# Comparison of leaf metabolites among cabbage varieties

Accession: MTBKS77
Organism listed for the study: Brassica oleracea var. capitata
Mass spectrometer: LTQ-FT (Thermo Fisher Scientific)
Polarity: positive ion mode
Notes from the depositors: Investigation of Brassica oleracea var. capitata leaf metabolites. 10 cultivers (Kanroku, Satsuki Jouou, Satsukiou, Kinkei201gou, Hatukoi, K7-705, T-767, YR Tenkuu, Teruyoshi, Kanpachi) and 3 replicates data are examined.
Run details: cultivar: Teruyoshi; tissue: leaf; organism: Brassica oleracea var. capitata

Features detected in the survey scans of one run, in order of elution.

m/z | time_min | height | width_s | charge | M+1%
1080.222 | 0.19 | 3.6e3 | 17 | - | -
834.889 | 0.22 | 2.5e3 | 11 | - | -
311.982 | 0.22 | 1.5e3 | 16 | - | -
611.277 | 0.26 | 3.3e3 | 30 | - | -
818.871 | 0.26 | 2.6e3 | 30 | - | -
311.001 | 0.32 | 2.9e4 | 19 | - | -
810.841 | 0.32 | 9.2e3 | 41 | - | -
309.986 | 0.32 | 3.8e3 | 11 | - | -
1114.963 | 0.32 | 1.2e3 | 10 | - | -
310.008 | 0.35 | 1.7e3 | 38 | - | -
810.340 | 0.37 | 9.3e3 | 19 | 2 | 60
1217.518 | 0.37 | 3.5e3 | 30 | - | -
984.312 | 0.37 | 2.7e3 | 11 | - | -
1123.720 | 0.40 | 1.6e4 | 25 | - | -
829.390 | 0.40 | 3.6e3 | 16 | - | -
1419.699 | 0.40 | 2.9e3 | 14 | - | -
1123.510 | 0.40 | 2.3e3 | 14 | - | -
609.229 | 0.46 | 5.2e3 | 18 | - | -
1123.794 | 0.46 | 2.9e3 | 41 | - | -
237.187 | 0.46 | 1.7e3 | 14 | - | -
609.350 | 0.50 | 1.8e3 | 19 | - | -
235.178 | 0.56 | 2.4e4 | 36 | - | -
269.948 | 0.56 | 5.0e3 | 24 | - | -
309.007 | 0.56 | 2.6e3 | 27 | - | -
611.266 | 0.56 | 2.2e3 | 19 | - | -
236.182 | 0.58 | 6.9e3 | 17 | - | -
812.403 | 0.58 | 3.1e3 | 17 | - | -
843.406 | 0.58 | 1.5e3 | 21 | - | -
236.184 | 0.61 | 2.6e4 | 23 | - | -
1337.878 | 0.61 | 3.6e3 | 31 | - | -
580.274 | 0.61 | 2.4e3 | 13 | - | -
1103.638 | 0.61 | 1.9e3 | 28 | - | -
309.986 | 0.64 | 3.5e3 | 14 | - | -
812.922 | 0.64 | 2.3e3 | 25 | - | -
1102.560 | 0.67 | 2.5e3 | 61 | - | -
1115.021 | 0.67 | 1.6e3 | 11 | - | -
378.035 | 0.69 | 4.2e4 | 28 | - | -
311.001 | 0.69 | 3.1e4 | 30 | - | -
265.954 | 0.69 | 2.2e4 | 28 | 1 | 11
835.411 | 0.69 | 2.7e3 | 14 | - | -
1218.521 | 0.69 | 2.6e3 | 32 | - | -
1124.799 | 0.69 | 2.0e3 | 13 | - | -
625.256 | 0.69 | 1.9e3 | 19 | - | -
818.379 | 0.69 | 1.5e3 | 13 | - | -
377.035 | 0.69 | 1.4e3 | 13 | - | -
1101.633 | 0.74 | 9.1e3 | 41 | - | -
810.978 | 0.77 | 1.6e3 | 43 | - | -
1218.651 | 0.79 | 1.9e3 | 13 | - | -
1140.705 | 0.79 | 1.9e3 | 24 | - | -
235.179 | 0.82 | 2.6e4 | 23 | - | -
309.986 | 0.82 | 2.9e3 | 12 | - | -
1279.557 | 0.88 | 2.5e3 | 27 | 1 | 97
607.240 | 0.88 | 1.4e3 | 27 | - | -
376.032 | 0.90 | 4.6e3 | 14 | - | -
223.534 | 0.90 | 3.7e3 | 8 | - | -
311.001 | 0.93 | 2.5e4 | 8 | - | -
312.998 | 0.93 | 1.0e4 | 9 | - | -
269.948 | 0.93 | 4.9e3 | 8 | - | -
829.390 | 0.93 | 3.7e3 | 19 | - | -
1114.520 | 0.93 | 3.2e3 | 19 | - | -
1217.606 | 0.93 | 2.5e3 | 22 | - | -
378.035 | 0.98 | 3.8e4 | 11 | - | -
309.004 | 0.98 | 2.7e4 | 11 | - | -
380.032 | 0.98 | 1.3e4 | 28 | - | -
818.436 | 0.98 | 1.7e3 | 54 | - | -
609.330 | 1.01 | 1.6e3 | 18 | - | -
1419.191 | 1.03 | 2.6e3 | 13 | - | -
821.390 | 1.03 | 2.4e3 | 16 | - | -
608.518 | 1.03 | 1.7e3 | 16 | - | -
298.189 | 1.03 | 9.8e2 | 10 | - | -
309.004 | 1.06 | 2.5e4 | 11 | - | -
986.307 | 1.06 | 3.7e3 | 22 | - | -
1124.799 | 1.06 | 1.9e3 | 24 | - | -
223.533 | 1.09 | 1.9e3 | 19 | - | -
237.187 | 1.09 | 1.4e3 | 19 | - | -
1123.795 | 1.14 | 2.5e3 | 25 | - | -
821.362 | 1.19 | 3.3e3 | 36 | - | -
611.277 | 1.19 | 3.1e3 | 24 | - | -
1122.547 | 1.19 | 2.4e3 | 9 | - | -
609.353 | 1.19 | 2.1e3 | 19 | - | -
223.534 | 1.19 | 2.1e3 | 18 | - | -
378.028 | 1.24 | 2.6e3 | 36 | - | -
1118.764 | 1.24 | 1.5e3 | 14 | - | -
1127.695 | 1.27 | 2.9e3 | 30 | - | -
311.001 | 1.30 | 4.0e4 | 21 | - | -
1337.881 | 1.30 | 3.1e3 | 33 | - | -
1123.507 | 1.30 | 2.4e3 | 46 | - | -
265.954 | 1.32 | 2.8e4 | 9 | - | -
267.951 | 1.32 | 2.8e4 | 39 | - | -
810.340 | 1.32 | 1.3e4 | 22 | 1 | 33
1101.633 | 1.32 | 1.1e4 | 38 | 1 | 53
307.989 | 1.32 | 8.1e3 | 19 | - | -
609.230 | 1.32 | 7.6e3 | 11 | - | -
269.948 | 1.32 | 7.2e3 | 51 | - | -
822.411 | 1.32 | 6.0e3 | 20 | - | -
1080.220 | 1.32 | 4.2e3 | 30 | - | -
811.942 | 1.32 | 3.6e3 | 37 | - | -
310.995 | 1.32 | 3.2e3 | 24 | - | -
1218.519 | 1.32 | 3.2e3 | 27 | - | -
829.893 | 1.32 | 3.1e3 | 22 | - | -
